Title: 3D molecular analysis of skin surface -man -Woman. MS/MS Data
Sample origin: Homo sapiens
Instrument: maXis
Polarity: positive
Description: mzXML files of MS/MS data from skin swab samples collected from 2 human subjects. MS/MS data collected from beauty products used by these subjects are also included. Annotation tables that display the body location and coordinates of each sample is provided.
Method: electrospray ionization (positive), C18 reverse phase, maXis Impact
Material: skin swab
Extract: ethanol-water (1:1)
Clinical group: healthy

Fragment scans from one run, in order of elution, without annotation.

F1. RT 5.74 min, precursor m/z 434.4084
154.087 | 100; 176.875 | 84; 191.150 | 90
316.209 | 82; 335.210 | 84; 390.198 | 92
397.279 | 88; 408.161 | 88; 419.231 | 100
424.209 | 96

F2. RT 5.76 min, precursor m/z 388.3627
208.176 | 13; 269.245 | 100; 270.254 | 22
282.155 | 13; 310.197 | 14; 355.688 | 14
357.695 | 13; 368.208 | 13; 384.371 | 13
386.238 | 13

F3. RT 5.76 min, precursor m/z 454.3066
142.094 | 31; 193.123 | 31; 204.927 | 35
255.114 | 29; 255.232 | 100; 256.231 | 36
289.846 | 32; 291.053 | 41; 344.994 | 31
374.330 | 31

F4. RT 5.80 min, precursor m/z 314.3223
135.113 | 10; 137.102 | 17; 215.057 | 12
253.255 | 13; 257.967 | 12; 271.262 | 10
296.295 | 100; 297.297 | 11; 308.178 | 14
314.320 | 14

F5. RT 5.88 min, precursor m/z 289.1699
120.972 | 30; 157.088 | 30; 191.040 | 25
193.128 | 34; 211.081 | 33; 219.009 | 27
227.204 | 22; 233.089 | 100; 250.193 | 30
287.194 | 51

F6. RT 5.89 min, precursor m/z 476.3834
199.131 | 100; 205.132 | 47; 215.128 | 73
283.262 | 84; 318.224 | 42; 358.682 | 44
374.668 | 40; 473.331 | 44; 474.401 | 38
476.385 | 49

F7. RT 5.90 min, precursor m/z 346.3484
105.064 | 57; 224.966 | 55; 257.086 | 56
257.235 | 64; 289.161 | 55; 328.266 | 61
328.322 | 100; 344.190 | 60; 344.238 | 61
344.313 | 59

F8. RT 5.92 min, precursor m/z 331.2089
125.102 | 74; 153.860 | 51; 199.160 | 52
222.148 | 83; 243.176 | 60; 255.226 | 65
289.155 | 84; 293.206 | 100; 313.184 | 81
329.176 | 56

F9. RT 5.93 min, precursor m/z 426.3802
115.040 | 53; 135.838 | 53; 219.071 | 57
308.265 | 100; 308.336 | 67; 355.227 | 51
363.220 | 50; 366.942 | 69; 402.760 | 62
407.286 | 52

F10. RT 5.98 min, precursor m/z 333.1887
127.111 | 39; 228.941 | 24; 230.866 | 33
253.216 | 56; 254.241 | 32; 280.717 | 27
287.354 | 27; 313.182 | 29; 331.192 | 100
331.264 | 35

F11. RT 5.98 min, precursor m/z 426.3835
115.034 | 54; 122.099 | 53; 125.059 | 47
254.244 | 48; 307.259 | 86; 325.100 | 52
328.287 | 55; 384.156 | 46; 408.181 | 60
424.344 | 100

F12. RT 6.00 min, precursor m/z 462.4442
149.059 | 67; 151.075 | 62; 157.992 | 57
311.165 | 61; 345.168 | 56; 395.230 | 61
426.257 | 59; 442.172 | 57; 458.153 | 59
460.405 | 100

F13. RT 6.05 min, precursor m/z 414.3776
143.109 | 42; 295.259 | 100; 319.345 | 43
333.155 | 44; 355.152 | 43; 371.170 | 41
383.213 | 59; 396.114 | 47; 399.237 | 54
412.331 | 42

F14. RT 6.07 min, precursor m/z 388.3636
95.933 | 26; 103.096 | 27; 114.089 | 46
132.104 | 67; 269.242 | 50; 282.069 | 26
283.264 | 100; 316.157 | 27; 332.150 | 29
343.691 | 30

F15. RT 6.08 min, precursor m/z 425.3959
222.982 | 12; 264.299 | 12; 307.261 | 19
322.310 | 100; 323.310 | 15; 324.317 | 12
365.140 | 19; 366.136 | 11; 369.229 | 11
423.305 | 17

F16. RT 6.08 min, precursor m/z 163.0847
114.855 | 42; 116.074 | 34; 129.933 | 39
135.120 | 43; 144.991 | 34; 145.075 | 34
146.086 | 42; 161.108 | 100

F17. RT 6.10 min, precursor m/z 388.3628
132.104 | 85; 176.936 | 85; 227.027 | 100
239.851 | 80; 247.230 | 76; 283.267 | 78
304.910 | 81; 313.205 | 76; 318.930 | 80
329.150 | 75

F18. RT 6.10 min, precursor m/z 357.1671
87.061 | 54; 189.999 | 65; 293.131 | 65
314.184 | 81; 317.250 | 73; 324.272 | 70
338.338 | 100; 340.357 | 69; 343.212 | 56
347.201 | 60

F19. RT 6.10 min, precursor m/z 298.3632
123.113 | 91; 135.117 | 100; 213.080 | 98
221.105 | 91; 229.086 | 75; 234.750 | 73
235.217 | 71; 254.870 | 98; 284.269 | 85
289.683 | 76

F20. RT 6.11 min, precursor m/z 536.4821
160.130 | 83; 174.983 | 83; 175.025 | 93
189.128 | 100; 227.201 | 85; 310.313 | 80
384.339 | 73; 407.767 | 76; 443.177 | 86
503.310 | 80

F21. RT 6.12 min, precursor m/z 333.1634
119.088 | 84; 128.064 | 86; 166.860 | 91
200.152 | 73; 207.101 | 84; 239.127 | 80
257.079 | 86; 291.929 | 100; 331.214 | 89
331.316 | 79

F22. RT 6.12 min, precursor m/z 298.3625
123.084 | 79; 141.170 | 79; 193.934 | 66
220.218 | 62; 238.223 | 62; 240.249 | 62
267.069 | 80; 282.323 | 100; 283.226 | 75
286.242 | 77

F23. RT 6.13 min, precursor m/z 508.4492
209.150 | 90; 264.011 | 100; 282.022 | 90
349.167 | 85; 361.196 | 80; 371.208 | 87
438.014 | 80; 449.281 | 85; 464.166 | 83
485.807 | 87

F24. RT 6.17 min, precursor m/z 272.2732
132.003 | 100; 137.095 | 73; 149.127 | 98
157.137 | 62; 160.130 | 56; 217.198 | 79
233.948 | 85; 253.220 | 52; 255.230 | 77
270.322 | 58

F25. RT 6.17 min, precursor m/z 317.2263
149.061 | 96; 154.865 | 75; 233.964 | 92
263.236 | 98; 269.945 | 74; 286.164 | 74
291.800 | 77; 300.178 | 89; 305.883 | 75
315.187 | 100

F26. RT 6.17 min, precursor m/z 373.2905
164.004 | 74; 168.003 | 71; 298.037 | 72
298.284 | 58; 334.154 | 71; 335.899 | 62
339.292 | 58; 353.267 | 87; 371.164 | 100
371.260 | 86

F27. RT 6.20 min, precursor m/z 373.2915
84.873 | 35; 187.026 | 32; 198.121 | 45
200.135 | 41; 232.086 | 39; 297.240 | 100
345.386 | 35; 371.165 | 71; 371.253 | 42
371.282 | 48

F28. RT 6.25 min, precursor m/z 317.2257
137.098 | 53; 171.085 | 53; 198.968 | 29
222.278 | 51; 258.101 | 28; 303.334 | 25
314.241 | 29; 315.095 | 41; 315.225 | 100
315.346 | 60

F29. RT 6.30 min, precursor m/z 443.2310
108.067 | 69; 142.937 | 82; 305.132 | 90
326.138 | 70; 373.174 | 70; 390.167 | 70
408.185 | 63; 425.447 | 71; 427.362 | 64
441.301 | 100

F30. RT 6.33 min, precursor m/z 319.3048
151.096 | 18; 159.114 | 17; 175.067 | 18
177.967 | 25; 217.971 | 14; 265.773 | 17
297.028 | 5; 303.868 | 8; 317.084 | 12
317.212 | 100
